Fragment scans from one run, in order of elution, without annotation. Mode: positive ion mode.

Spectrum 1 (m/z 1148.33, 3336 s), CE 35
Mz 341.12 Int 18
Mz 355.10 Int 51
Mz 356.10 Int 12
Mz 370.97 Int 13
Mz 429.11 Int 100
Mz 430.11 Int 25
Mz 431.09 Int 12
Mz 445.05 Int 14
Mz 502.99 Int 35
Mz 504.00 Int 10
Mz 576.68 Int 10
Mz 1110.47 Int 93
Mz 1111.53 Int 53
Mz 1112.49 Int 30

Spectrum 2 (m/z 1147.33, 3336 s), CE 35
Mz 355.22 Int 19
Mz 429.18 Int 87
Mz 547.07 Int 20
Mz 744.82 Int 22
Mz 778.96 Int 22
Mz 869.51 Int 30
Mz 931.85 Int 21
Mz 1060.91 Int 23
Mz 1072.80 Int 23
Mz 1110.18 Int 100
Mz 1110.83 Int 63
Mz 1111.81 Int 79
Mz 1119.74 Int 21
Mz 1128.59 Int 47

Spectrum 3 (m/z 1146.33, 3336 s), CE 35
Mz 355.16 Int 45
Mz 371.47 Int 46
Mz 445.22 Int 60
Mz 503.13 Int 45
Mz 612.54 Int 53
Mz 663.62 Int 42
Mz 839.38 Int 100
Mz 849.18 Int 46
Mz 870.23 Int 69
Mz 999.13 Int 49
Mz 1072.24 Int 97
Mz 1110.42 Int 59
Mz 1127.76 Int 51
Mz 1128.89 Int 96

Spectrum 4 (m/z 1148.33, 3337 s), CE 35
Mz 568.28 Int 79
Mz 704.52 Int 58
Mz 723.41 Int 45
Mz 843.48 Int 44
Mz 866.63 Int 80
Mz 902.80 Int 62
Mz 907.75 Int 59
Mz 921.13 Int 61
Mz 936.43 Int 46
Mz 948.79 Int 64
Mz 1088.78 Int 45
Mz 1113.47 Int 100
Mz 1130.94 Int 74
Mz 1131.66 Int 59

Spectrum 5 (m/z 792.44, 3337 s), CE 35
Mz 497.45 Int 52
Mz 498.47 Int 15
Mz 535.22 Int 100
Mz 536.55 Int 14
Mz 546.60 Int 13
Mz 547.59 Int 22
Mz 659.50 Int 14
Mz 702.54 Int 20
Mz 704.42 Int 15
Mz 707.29 Int 22
Mz 731.45 Int 43
Mz 747.60 Int 48
Mz 773.73 Int 31
Mz 775.76 Int 16

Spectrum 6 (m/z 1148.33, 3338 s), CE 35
Mz 325.07 Int 11
Mz 341.10 Int 22
Mz 355.14 Int 58
Mz 356.18 Int 16
Mz 371.02 Int 14
Mz 429.03 Int 93
Mz 430.09 Int 29
Mz 431.07 Int 13
Mz 445.00 Int 17
Mz 502.98 Int 39
Mz 503.96 Int 14
Mz 1110.54 Int 100
Mz 1111.59 Int 62
Mz 1112.55 Int 24

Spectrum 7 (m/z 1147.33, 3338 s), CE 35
Mz 341.03 Int 22
Mz 355.16 Int 33
Mz 502.07 Int 14
Mz 711.81 Int 15
Mz 798.76 Int 21
Mz 819.08 Int 17
Mz 862.16 Int 19
Mz 905.27 Int 20
Mz 947.71 Int 16
Mz 948.60 Int 19
Mz 993.03 Int 20
Mz 1109.57 Int 16
Mz 1110.58 Int 100
Mz 1111.64 Int 53

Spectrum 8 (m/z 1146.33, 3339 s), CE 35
Mz 429.22 Int 49
Mz 447.05 Int 46
Mz 618.76 Int 34
Mz 699.30 Int 57
Mz 848.90 Int 46
Mz 849.66 Int 36
Mz 853.56 Int 48
Mz 946.86 Int 50
Mz 959.19 Int 42
Mz 974.78 Int 39
Mz 1001.89 Int 53
Mz 1083.35 Int 62
Mz 1109.56 Int 39
Mz 1110.56 Int 100

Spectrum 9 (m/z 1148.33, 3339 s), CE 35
Mz 663.45 Int 72
Mz 697.81 Int 59
Mz 753.41 Int 57
Mz 756.44 Int 51
Mz 815.77 Int 81
Mz 843.63 Int 54
Mz 871.66 Int 52
Mz 935.51 Int 71
Mz 984.63 Int 47
Mz 989.92 Int 81
Mz 1004.25 Int 100
Mz 1085.80 Int 65
Mz 1113.31 Int 68
Mz 1117.54 Int 49

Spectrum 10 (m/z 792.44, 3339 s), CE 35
Mz 273.21 Int 36
Mz 338.76 Int 35
Mz 409.52 Int 37
Mz 497.44 Int 90
Mz 498.47 Int 46
Mz 506.90 Int 75
Mz 535.41 Int 100
Mz 536.41 Int 57
Mz 728.63 Int 64
Mz 732.86 Int 54
Mz 747.42 Int 77
Mz 761.11 Int 40
Mz 773.72 Int 72
Mz 774.87 Int 76

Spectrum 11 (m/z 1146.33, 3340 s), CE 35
Mz 341.15 Int 20
Mz 355.04 Int 52
Mz 356.10 Int 12
Mz 370.96 Int 13
Mz 429.03 Int 98
Mz 430.06 Int 30
Mz 444.92 Int 17
Mz 502.93 Int 35
Mz 503.97 Int 13
Mz 576.60 Int 13
Mz 1109.59 Int 11
Mz 1110.58 Int 100
Mz 1111.64 Int 51
Mz 1112.66 Int 19

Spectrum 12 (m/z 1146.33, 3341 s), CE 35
Mz 340.95 Int 24
Mz 355.22 Int 35
Mz 403.52 Int 10
Mz 429.01 Int 53
Mz 555.27 Int 18
Mz 823.07 Int 14
Mz 869.43 Int 15
Mz 919.62 Int 11
Mz 1045.12 Int 15
Mz 1072.68 Int 15
Mz 1109.95 Int 31
Mz 1110.72 Int 100
Mz 1111.62 Int 55
Mz 1130.05 Int 18

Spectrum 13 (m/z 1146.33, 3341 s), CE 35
Mz 356.23 Int 34
Mz 429.06 Int 61
Mz 475.31 Int 34
Mz 709.78 Int 37
Mz 717.56 Int 41
Mz 740.30 Int 28
Mz 815.72 Int 42
Mz 853.86 Int 24
Mz 867.98 Int 28
Mz 917.32 Int 27
Mz 1085.78 Int 61
Mz 1099.60 Int 28
Mz 1110.85 Int 100
Mz 1127.88 Int 81

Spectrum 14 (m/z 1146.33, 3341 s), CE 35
Mz 429.01 Int 100
Mz 716.85 Int 32
Mz 732.66 Int 41
Mz 826.33 Int 31
Mz 853.29 Int 35
Mz 864.67 Int 44
Mz 893.89 Int 55
Mz 916.29 Int 33
Mz 983.99 Int 28
Mz 1044.77 Int 31
Mz 1090.35 Int 36
Mz 1102.76 Int 30
Mz 1104.72 Int 47
Mz 1113.34 Int 61

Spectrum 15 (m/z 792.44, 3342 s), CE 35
Mz 354.14 Int 28
Mz 497.35 Int 35
Mz 519.23 Int 55
Mz 535.57 Int 100
Mz 547.35 Int 38
Mz 591.76 Int 35
Mz 595.76 Int 30
Mz 648.78 Int 28
Mz 651.50 Int 37
Mz 728.44 Int 42
Mz 734.46 Int 39
Mz 747.52 Int 58
Mz 749.04 Int 60
Mz 774.52 Int 34

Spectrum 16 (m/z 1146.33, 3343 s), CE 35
Mz 325.06 Int 11
Mz 341.05 Int 17
Mz 355.14 Int 58
Mz 356.19 Int 10
Mz 370.98 Int 14
Mz 429.03 Int 100
Mz 430.14 Int 24
Mz 444.97 Int 19
Mz 502.94 Int 33
Mz 504.06 Int 8
Mz 576.79 Int 10
Mz 1109.70 Int 16
Mz 1110.52 Int 77
Mz 1111.41 Int 36

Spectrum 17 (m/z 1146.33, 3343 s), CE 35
Mz 369.28 Int 45
Mz 483.54 Int 47
Mz 555.40 Int 57
Mz 617.57 Int 60
Mz 812.74 Int 89
Mz 839.71 Int 62
Mz 848.86 Int 53
Mz 918.92 Int 42
Mz 976.76 Int 48
Mz 1016.10 Int 70
Mz 1063.58 Int 57
Mz 1111.86 Int 100
Mz 1112.53 Int 54
Mz 1130.72 Int 70

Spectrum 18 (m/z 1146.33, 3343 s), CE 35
Mz 351.35 Int 32
Mz 429.22 Int 69
Mz 599.68 Int 41
Mz 699.49 Int 28
Mz 768.08 Int 28
Mz 850.28 Int 25
Mz 956.33 Int 38
Mz 972.83 Int 29
Mz 1016.96 Int 29
Mz 1040.11 Int 28
Mz 1042.00 Int 40
Mz 1099.64 Int 31
Mz 1110.28 Int 100
Mz 1127.79 Int 49

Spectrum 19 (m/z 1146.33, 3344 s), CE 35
Mz 736.63 Int 41
Mz 783.27 Int 62
Mz 825.97 Int 59
Mz 846.90 Int 60
Mz 854.58 Int 55
Mz 927.08 Int 67
Mz 944.98 Int 85
Mz 947.83 Int 43
Mz 987.02 Int 83
Mz 1056.71 Int 57
Mz 1074.75 Int 51
Mz 1091.23 Int 100
Mz 1112.10 Int 89
Mz 1112.95 Int 94

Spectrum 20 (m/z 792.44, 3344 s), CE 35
Mz 497.42 Int 42
Mz 513.67 Int 36
Mz 535.61 Int 49
Mz 550.50 Int 34
Mz 557.60 Int 39
Mz 577.60 Int 49
Mz 618.73 Int 39
Mz 627.74 Int 39
Mz 630.62 Int 35
Mz 675.49 Int 34
Mz 747.87 Int 100
Mz 749.29 Int 65
Mz 773.85 Int 81
Mz 774.70 Int 61

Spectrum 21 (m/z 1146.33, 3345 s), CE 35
Mz 341.19 Int 23
Mz 355.10 Int 62
Mz 356.16 Int 14
Mz 371.03 Int 17
Mz 429.01 Int 99
Mz 430.03 Int 37
Mz 431.13 Int 14
Mz 444.90 Int 18
Mz 502.95 Int 39
Mz 503.94 Int 14
Mz 1109.74 Int 14
Mz 1110.53 Int 100
Mz 1111.63 Int 85
Mz 1112.83 Int 17

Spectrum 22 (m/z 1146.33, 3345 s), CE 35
Mz 341.11 Int 24
Mz 355.41 Int 18
Mz 371.03 Int 28
Mz 428.83 Int 38
Mz 502.87 Int 19
Mz 679.67 Int 16
Mz 686.78 Int 16
Mz 772.19 Int 22
Mz 805.34 Int 13
Mz 1005.74 Int 14
Mz 1108.30 Int 20
Mz 1110.43 Int 100
Mz 1111.57 Int 16
Mz 1112.18 Int 21

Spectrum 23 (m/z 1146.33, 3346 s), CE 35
Mz 429.04 Int 44
Mz 503.04 Int 37
Mz 699.59 Int 37
Mz 797.83 Int 47
Mz 879.58 Int 38
Mz 926.97 Int 52
Mz 973.88 Int 35
Mz 1029.93 Int 42
Mz 1045.80 Int 33
Mz 1069.36 Int 30
Mz 1085.22 Int 36
Mz 1108.37 Int 29
Mz 1110.55 Int 100
Mz 1127.85 Int 65

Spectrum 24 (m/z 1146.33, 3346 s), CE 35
Mz 356.16 Int 58
Mz 491.71 Int 67
Mz 595.51 Int 69
Mz 722.48 Int 73
Mz 804.44 Int 43
Mz 839.95 Int 45
Mz 893.55 Int 59
Mz 966.32 Int 51
Mz 978.15 Int 68
Mz 1104.57 Int 100
Mz 1112.50 Int 89
Mz 1113.58 Int 86
Mz 1127.36 Int 44
Mz 1131.96 Int 78

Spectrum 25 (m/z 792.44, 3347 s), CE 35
Mz 430.60 Int 31
Mz 463.61 Int 33
Mz 497.52 Int 43
Mz 498.55 Int 67
Mz 535.37 Int 100
Mz 536.32 Int 35
Mz 732.78 Int 36
Mz 733.82 Int 29
Mz 734.70 Int 39
Mz 747.46 Int 54
Mz 749.55 Int 48
Mz 762.51 Int 32
Mz 773.89 Int 77
Mz 774.85 Int 61

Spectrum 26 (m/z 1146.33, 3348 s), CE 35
Mz 325.18 Int 11
Mz 341.07 Int 21
Mz 355.09 Int 56
Mz 356.23 Int 11
Mz 371.05 Int 13
Mz 429.00 Int 100
Mz 430.09 Int 25
Mz 444.96 Int 16
Mz 502.99 Int 35
Mz 503.94 Int 8
Mz 576.71 Int 11
Mz 1109.75 Int 15
Mz 1110.52 Int 86
Mz 1111.56 Int 31

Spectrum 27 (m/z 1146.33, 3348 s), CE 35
Mz 429.46 Int 38
Mz 601.40 Int 36
Mz 656.92 Int 25
Mz 787.83 Int 25
Mz 813.82 Int 30
Mz 853.74 Int 35
Mz 869.66 Int 56
Mz 875.86 Int 31
Mz 968.37 Int 37
Mz 990.60 Int 69
Mz 1029.77 Int 38
Mz 1060.53 Int 30
Mz 1126.49 Int 27
Mz 1129.78 Int 100

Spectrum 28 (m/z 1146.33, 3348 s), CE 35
Mz 341.20 Int 62
Mz 429.05 Int 48
Mz 557.41 Int 52
Mz 614.40 Int 49
Mz 677.88 Int 45
Mz 718.83 Int 43
Mz 787.89 Int 46
Mz 850.59 Int 41
Mz 855.69 Int 70
Mz 915.55 Int 41
Mz 987.63 Int 80
Mz 1100.02 Int 68
Mz 1110.21 Int 100
Mz 1113.76 Int 60

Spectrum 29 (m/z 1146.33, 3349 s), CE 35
Mz 355.15 Int 24
Mz 370.64 Int 19
Mz 504.16 Int 27
Mz 699.29 Int 21
Mz 750.48 Int 26
Mz 780.44 Int 23
Mz 830.95 Int 23
Mz 871.32 Int 35
Mz 933.25 Int 37
Mz 992.55 Int 19
Mz 1026.96 Int 21
Mz 1048.80 Int 36
Mz 1102.73 Int 26
Mz 1112.63 Int 100

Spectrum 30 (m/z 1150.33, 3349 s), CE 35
Mz 593.73 Int 38
Mz 772.14 Int 34
Mz 815.45 Int 39
Mz 840.26 Int 34
Mz 854.11 Int 34
Mz 981.49 Int 50
Mz 1033.68 Int 32
Mz 1064.68 Int 35
Mz 1074.68 Int 40
Mz 1078.68 Int 31
Mz 1100.21 Int 41
Mz 1127.24 Int 85
Mz 1131.29 Int 32
Mz 1132.12 Int 100

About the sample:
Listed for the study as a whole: Medicago truncatula, blank sample
MS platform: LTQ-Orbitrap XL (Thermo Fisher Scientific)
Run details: organism: Medicago truncatula; treatment: 15N-labeled; tissue: shoot; cultivar: Jemalong A17
Study: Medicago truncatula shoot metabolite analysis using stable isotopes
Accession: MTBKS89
